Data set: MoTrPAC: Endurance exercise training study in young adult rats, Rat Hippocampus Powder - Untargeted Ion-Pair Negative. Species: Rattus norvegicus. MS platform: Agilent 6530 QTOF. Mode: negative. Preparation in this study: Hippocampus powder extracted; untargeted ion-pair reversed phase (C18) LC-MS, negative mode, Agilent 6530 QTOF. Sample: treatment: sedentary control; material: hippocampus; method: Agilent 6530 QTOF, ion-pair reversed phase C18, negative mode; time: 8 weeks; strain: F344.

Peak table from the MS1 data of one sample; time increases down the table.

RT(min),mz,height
14.32,1109.020,1.8e3
14.32,1198.039,1.8e3
14.32,1056.026,1.7e3
14.32,995.012,1.7e3
14.32,1164.047,1.7e3
14.32,498.280,1.6e3
14.32,573.300,1.6e3
14.32,992.022,1.5e3
14.32,556.266,1.5e3
14.32,1008.028,1.5e3
14.32,1085.022,1.5e3
14.32,976.021,1.5e3
14.32,948.011,1.4e3
14.32,959.008,1.3e3
14.32,989.012,1.3e3
14.32,955.009,1.2e3
14.32,925.010,1.1e3
14.32,987.014,9.7e2
14.32,545.267,9.6e2
14.34,130.942,3.2e3
14.34,1041.016,2.0e3
14.34,1169.024,1.9e3
14.34,1184.034,1.9e3
14.34,1106.031,1.9e3
14.34,1070.023,1.9e3
14.34,1021.006,1.8e3
14.34,1104.027,1.8e3
14.34,1146.031,1.7e3
14.34,1014.014,1.7e3
14.34,1091.016,1.7e3
14.34,1077.017,1.6e3
14.34,1119.011,1.5e3
14.34,991.021,1.5e3
14.34,560.264,1.4e3
14.34,587.310,1.3e3
14.34,928.013,1.1e3
14.34,574.289,1.1e3
14.34,884.999,9.8e2
14.34,932.012,9.7e2
14.35,690.016,4.2e3
14.35,605.041,3.8e3
14.35,1180.026,2.2e3
14.35,1116.021,2.0e3
14.35,1114.030,1.9e3
14.35,984.987,1.8e3
14.35,132.922,1.6e3
14.35,972.024,1.5e3
14.35,1095.013,1.5e3
14.35,1006.011,1.5e3
14.35,941.002,9.5e2
14.37,944.953,3.6e3
14.37,732.494,3.6e3
14.37,723.222,2.2e3
14.37,1114.900,2.1e3
14.37,1142.040,2.0e3
14.37,1134.041,2.0e3
14.37,1192.027,2.0e3
14.37,1126.036,1.9e3
14.37,1086.030,1.9e3
14.37,1079.016,1.8e3
14.37,1152.034,1.8e3
14.37,1141.034,1.7e3
14.37,1054.021,1.6e3
14.37,1064.031,1.5e3
14.37,925.181,1.3e3
14.37,965.014,1.2e3
14.37,913.011,1.2e3
14.37,985.023,1.1e3
14.39,859.979,4.0e3
14.39,1029.927,2.4e3
14.39,553.278,2.4e3
14.39,755.230,2.2e3
14.39,1186.031,2.2e3
14.39,1122.024,2.1e3
14.39,840.207,2.1e3
14.39,1100.021,1.9e3
14.39,1107.019,1.8e3
14.39,1144.027,1.8e3
14.39,764.501,1.8e3
14.39,1010.148,1.8e3
14.39,1137.018,1.7e3
14.39,563.294,1.6e3
14.39,1167.014,1.6e3
14.39,1008.015,1.4e3
14.39,952.024,1.3e3
14.39,1000.028,1.2e3
14.39,936.032,1.1e3
14.39,934.021,1.1e3
14.39,979.006,1.1e3
14.39,364.145,1.0e3
14.40,1118.026,2.1e3
14.40,1172.029,2.0e3
14.40,1166.030,2.0e3
14.40,585.278,1.9e3
14.40,1156.034,1.8e3
14.40,1072.028,1.7e3
14.40,1175.024,1.6e3
14.40,1042.026,1.6e3
14.40,574.300,1.4e3
14.40,970.012,1.4e3
